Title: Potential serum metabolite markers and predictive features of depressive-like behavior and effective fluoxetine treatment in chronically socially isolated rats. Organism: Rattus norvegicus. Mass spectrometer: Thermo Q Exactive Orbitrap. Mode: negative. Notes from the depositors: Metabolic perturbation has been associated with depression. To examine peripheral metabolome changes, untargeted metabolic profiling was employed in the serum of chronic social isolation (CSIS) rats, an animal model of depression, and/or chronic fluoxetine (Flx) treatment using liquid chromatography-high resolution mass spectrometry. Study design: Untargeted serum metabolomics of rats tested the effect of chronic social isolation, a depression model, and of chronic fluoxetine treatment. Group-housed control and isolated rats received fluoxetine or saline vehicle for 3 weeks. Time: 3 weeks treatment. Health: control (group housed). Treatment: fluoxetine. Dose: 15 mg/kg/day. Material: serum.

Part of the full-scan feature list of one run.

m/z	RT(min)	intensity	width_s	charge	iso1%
274.0114	16.16	5.5e4	20	-	-
294.9899	16.16	5.2e4	13	-	-
363.0506	16.16	4.6e4	13	-	-
100.0577	16.16	4.3e4	13	-	-
190.0396	16.16	4.2e4	20	-	-
282.0052	16.16	4.2e4	13	-	-
226.0698	16.16	4.0e4	13	-	-
108.0579	16.16	3.8e4	13	-	-
399.1011	16.16	3.8e4	16	-	-
89.0464	16.16	3.6e4	23	-	-
109.0420	16.16	2.9e4	46	-	-
284.0024	16.16	2.9e4	13	-	-
244.0937	16.16	2.8e4	13	-	-
315.9662	16.16	2.3e4	13	-	-
216.1357	16.16	2.3e4	16	-	-
252.0295	16.16	2.3e4	13	-	-
268.0549	16.16	2.1e4	13	-	-
451.0620	16.16	1.9e4	16	-	-
209.9977	16.16	1.9e4	16	-	-
262.9980	16.16	1.8e4	13	-	-
255.9873	16.16	1.5e4	13	-	-
389.0726	16.16	1.3e4	13	-	-
229.9373	16.16	1.1e4	43	-	-
123.0100	16.16	9.9e3	125	-	-
129.9374	16.16	8.6e3	76	-	-
284.0202	16.16	7.3e3	16	-	-
212.0214	16.22	5.6e4	23	-	-
154.0527	16.22	4.2e4	16	-	-
408.1121	16.22	1.6e4	16	-	-
248.0509	16.22	1.6e4	20	-	-
303.2328	16.22	1.6e4	26	-	-
214.0184	16.22	1.5e4	20	-	-
176.0449	16.22	1.4e4	16	-	-
77.0155	16.22	1.2e4	46	-	-
321.9743	16.22	1.1e4	16	-	-
103.0047	16.22	9.4e3	26	-	-
71.0139	16.27	1.1e5	17	-	-
239.0400	16.27	1.0e5	23	-	-
266.0756	16.27	5.0e4	30	-	-
290.0367	16.27	1.8e4	20	-	-
243.9580	16.27	1.5e4	23	-	-
275.0866	16.27	9.3e3	23	-	-
146.9670	16.33	1.9e5	13	-	-
153.0315	16.44	1.3e4	36	-	-
249.9419	16.44	7.2e3	36	-	-
567.3331	16.49	4.3e5	10	-	-
75.0089	16.49	4.0e5	33	-	-
201.0387	16.49	3.8e5	16	1	7
263.1359	16.49	2.3e5	13	-	-
131.0726	16.49	1.4e5	69	1	9
369.1979	16.49	1.3e5	13	-	-
269.0877	16.49	1.0e5	36	-	-
273.0291	16.49	8.8e4	16	-	-
132.0808	16.49	7.7e4	10	-	-
131.0786	16.49	7.3e4	13	-	-
285.1179	16.49	6.5e4	20	-	-
114.0573	16.49	4.8e4	16	-	-
93.0086	16.49	3.3e4	699	-	-
309.0792	16.49	2.9e4	20	-	-
142.0519	16.49	2.7e4	16	-	-
236.1002	16.49	2.5e4	16	-	-
211.0787	16.49	1.9e4	13	-	-
258.0818	16.49	1.7e4	20	-	-
118.0060	16.49	1.5e4	26	-	-
134.0008	16.49	1.5e4	40	-	-
199.0230	16.49	1.2e4	66	-	-
176.0570	16.49	1.1e4	76	-	-
128.0543	16.49	9.9e3	86	-	-
209.1188	16.49	8.6e3	23	-	-
138.0946	16.55	4.2e5	13	-	-
117.0571	16.55	1.2e5	201	-	-
182.1101	16.55	9.4e4	13	-	-
319.0346	16.55	9.0e4	16	-	-
173.0952	16.55	8.3e4	13	-	-
209.0816	16.55	6.5e4	16	-	-
437.2479	16.55	6.2e4	13	-	-
144.0465	16.55	5.8e4	1003	-	-
557.3044	16.55	4.5e4	13	-	-
173.1175	16.55	4.5e4	13	-	-
173.1196	16.55	3.4e4	13	-	-
251.1003	16.55	3.4e4	13	-	-
383.1924	16.55	2.9e4	13	-	-
287.0846	16.55	2.4e4	13	-	-
194.0828	16.55	2.1e4	102	-	-
233.1549	16.55	1.5e4	303	-	-
165.0566	16.55	1.4e4	43	-	-
94.0055	16.55	1.1e4	43	-	-
122.0341	16.55	1.0e4	30	-	-
162.0205	16.55	1.0e4	56	-	-
156.9993	16.55	7.6e3	33	-	-
202.1204	16.60	1.6e5	13	-	-
280.0912	16.60	8.1e4	17	-	-
342.1894	16.60	7.5e4	13	-	-
189.1252	16.66	2.7e5	13	-	-
236.0655	16.66	1.3e5	13	-	-
253.0555	16.66	1.0e5	13	-	-
169.0758	16.66	3.5e4	13	-	-
151.0523	16.66	3.4e4	17	-	-
314.0080	16.66	3.2e4	13	-	-
580.2784	16.66	1.5e4	30	-	-
